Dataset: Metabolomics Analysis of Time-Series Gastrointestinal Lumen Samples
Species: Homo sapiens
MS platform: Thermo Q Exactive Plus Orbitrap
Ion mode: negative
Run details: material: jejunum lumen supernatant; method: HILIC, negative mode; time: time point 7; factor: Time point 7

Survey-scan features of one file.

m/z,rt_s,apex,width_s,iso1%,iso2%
103.038,213,1.3e5,2,-,-
116.024,213,1.1e5,2,-,-
87.007,213,1.1e5,3,-,-
75.007,213,1.1e5,4,-,-
132.866,213,6.3e5,4,-,-
65.013,214,2.6e5,5,-,-
133.013,214,1.8e5,1,-,-
101.932,215,2.5e5,2,-,-
103.038,215,1.2e5,2,-,-
130.997,215,8.3e4,10,-,-
218.102,215,3.3e5,6,-,-
101.023,215,1.2e5,28,-,-
184.984,216,4.1e5,11,6,37
133.013,216,1.8e5,3,-,-
166.974,216,8.4e4,11,-,-
113.023,216,1.4e5,3,-,-
515.303,216,8.8e4,12,34,-
103.038,217,1.3e5,28,-,-
112.986,218,4.5e5,8,-,-
116.024,218,1.2e5,8,-,-
134.893,218,1.5e5,7,-,-
155.033,218,1.4e5,7,9,-
87.007,218,1.2e5,7,-,-
96.958,218,1.1e5,12,-,-
132.866,220,6.0e5,3,-,-
173.080,220,5.0e5,6,-,-
61.987,221,4.5e5,2,-,-
133.013,221,1.8e5,3,-,-
345.045,221,1.1e5,12,-,-
132.866,221,5.9e5,2,-,-
175.023,221,2.9e5,24,-,-
98.938,221,1.2e5,18,-,-
87.007,221,1.1e5,5,-,-
116.024,222,1.0e5,1,-,-
113.023,223,1.2e5,5,-,-
116.927,224,4.0e5,14,-,-
207.086,224,3.5e5,5,-,-
133.013,224,1.8e5,2,-,-
159.065,224,1.1e5,5,-,-
132.866,224,5.8e5,5,-,-
243.063,224,2.1e5,6,-,-
116.024,224,1.1e5,2,-,-
61.987,224,4.4e5,4,-,-
89.023,224,3.4e5,2,-,-
347.053,224,3.1e5,47,16,31
84.007,224,1.8e5,2,-,-
134.893,224,1.6e5,2,-,-
311.076,225,4.1e5,50,17,-
137.034,225,1.5e5,2,-,-
335.061,225,1.1e5,7,-,-
374.072,225,8.4e4,40,-,-
75.007,225,1.1e5,4,-,-
133.049,226,1.6e5,4,-,-
87.007,226,1.1e5,2,-,-
137.034,227,2.1e5,6,8,-
65.013,227,2.3e5,2,-,-
61.987,227,4.2e5,2,-,-
189.018,227,3.1e5,23,12,-
113.023,227,1.2e5,6,-,-
133.013,228,1.9e5,5,-,-
98.938,229,1.1e5,2,-,-
75.007,229,1.0e5,3,-,-
101.932,230,2.6e5,1,-,-
84.007,230,1.9e5,3,5,-
96.958,230,1.2e5,4,-,-
113.023,230,1.1e5,2,-,-
153.867,230,9.6e4,54,-,-
132.866,231,5.5e5,3,-,-
101.932,231,2.9e5,2,-,-
482.266,231,1.5e5,12,-,-
448.296,231,1.1e5,9,13,-
65.013,232,2.2e5,2,-,-
133.013,232,1.8e5,2,-,-
87.007,232,1.2e5,3,-,-
261.061,232,1.1e5,43,-,-
116.919,232,1.6e5,43,-,-
101.023,232,8.1e4,4,-,-
61.987,232,3.8e5,1,-,-
132.866,233,5.3e5,1,-,-
245.066,233,4.6e5,6,-,-
65.013,233,2.4e5,9,-,-
133.013,233,2.0e5,5,-,-
281.042,233,1.5e5,7,16,30
101.932,233,2.9e5,3,-,-
61.987,234,4.0e5,2,-,-
132.866,234,5.1e5,2,-,-
116.927,235,4.0e5,7,-,-
84.007,235,1.6e5,3,-,-
225.087,235,1.4e5,6,-,-
101.932,236,2.9e5,3,-,-
129.018,236,1.8e5,7,-,-
75.007,236,1.2e5,7,-,-
116.024,236,1.1e5,6,8,-
84.007,236,1.6e5,2,-,-
112.985,237,4.4e5,1,-,-
61.987,237,4.2e5,4,-,-
134.893,237,1.7e5,4,-,-
132.866,237,5.4e5,4,-,-
295.102,237,9.4e4,7,15,-
133.013,238,1.9e5,3,-,-
168.029,238,2.3e5,8,9,-
140.009,239,1.3e5,9,-,-
134.893,239,1.9e5,1,-,-
217.070,239,8.6e4,7,-,-
99.007,239,1.6e5,22,-,-
61.987,240,4.2e5,2,-,-
431.191,240,4.9e5,17,24,3
421.162,240,3.2e5,17,23,32
101.932,240,3.0e5,3,-,-
101.023,240,8.7e4,6,-,-
87.007,242,1.2e5,14,-,-
96.958,242,1.1e5,6,-,-
132.866,242,5.5e5,2,-,-
61.987,242,4.1e5,2,-,-
129.018,242,3.2e5,6,-,-
134.893,242,1.9e5,6,-,-
117.018,242,3.8e5,1,-,-
98.938,242,1.3e5,18,-,-
85.028,242,9.0e4,10,-,-
65.013,243,2.5e5,7,-,-
101.932,243,2.8e5,1,-,-
213.016,244,2.2e5,6,-,-
112.986,244,1.1e5,2,-,-
177.039,244,3.1e5,6,9,-
61.987,244,4.2e5,2,-,-
132.866,245,5.6e5,6,-,-
207.086,245,1.1e5,7,10,-
101.932,245,3.1e5,4,-,-
61.987,245,4.3e5,2,-,-
85.028,245,9.7e4,3,-,-
116.927,246,4.4e5,15,-,-
297.152,246,8.6e4,25,-,-
96.958,246,8.2e4,3,-,-
99.007,247,3.4e5,6,-,-
73.028,247,2.2e5,6,-,-
133.013,247,2.1e5,6,-,-
96.958,247,1.1e5,1,-,-
61.987,248,4.2e5,1,-,-
99.007,248,3.6e5,3,-,-
84.007,248,1.9e5,5,-,-
174.976,248,1.0e5,6,-,-
101.932,248,3.0e5,4,-,-
111.007,248,1.6e5,15,-,-
96.958,248,1.2e5,1,-,-
255.027,248,5.8e5,7,10,-
61.987,249,4.2e5,2,-,-
257.024,249,1.7e5,7,-,-
85.028,249,1.1e5,3,-,-
65.013,250,2.6e5,38,-,-
99.007,250,3.3e5,20,-,-
98.938,250,1.3e5,6,-,-
403.115,250,9.0e4,11,24,33
112.985,251,4.9e5,2,-,-
413.144,251,1.8e5,11,18,-
116.919,251,1.4e5,10,-,-
85.028,251,1.0e5,1,-,-
132.866,251,6.1e5,3,-,-
303.017,251,2.2e5,7,-,-
134.893,251,2.1e5,10,-,-
61.987,251,4.8e5,2,-,-
101.932,251,3.0e5,8,-,-
112.987,252,1.4e5,1,-,-
61.987,253,4.8e5,2,-,-
142.997,253,4.5e5,12,-,-
208.985,253,1.6e5,30,-,-
72.992,254,8.5e4,8,-,-
96.958,254,1.1e5,13,-,-
144.922,255,6.4e5,13,-,-
132.866,255,6.1e5,4,-,-
133.013,255,2.1e5,2,-,-
101.023,255,1.1e5,14,-,-
129.018,255,5.2e5,13,-,-
61.987,255,5.2e5,2,-,-
223.045,255,8.2e4,6,-,-
213.016,256,1.7e5,10,6,29
159.028,256,1.4e5,10,-,-
129.018,257,5.4e5,6,-,-
72.992,257,1.0e5,3,-,-
191.055,258,2.7e5,6,-,-
116.919,258,1.1e5,14,-,-
101.023,258,2.9e5,2,-,-
101.932,259,2.6e5,2,-,-
133.013,259,2.3e5,6,-,-
227.032,259,9.3e4,5,-,-
85.028,259,4.0e5,3,-,-
483.296,259,2.6e5,11,13,-
111.007,259,2.2e5,14,-,-
117.018,259,2.3e5,2,-,-
134.893,259,2.1e5,5,-,-
84.007,259,1.9e5,13,-,-
87.007,259,1.4e5,15,-,-
177.036,259,1.3e5,8,-,-
283.108,259,9.2e4,11,-,-
101.023,260,4.0e5,3,4,-
98.938,260,1.2e5,6,-,-
174.044,260,8.7e4,7,-,-
116.927,260,4.6e5,12,-,-
101.023,260,3.9e5,2,4,-
253.018,260,1.1e5,8,-,-
307.083,261,3.9e5,5,14,-
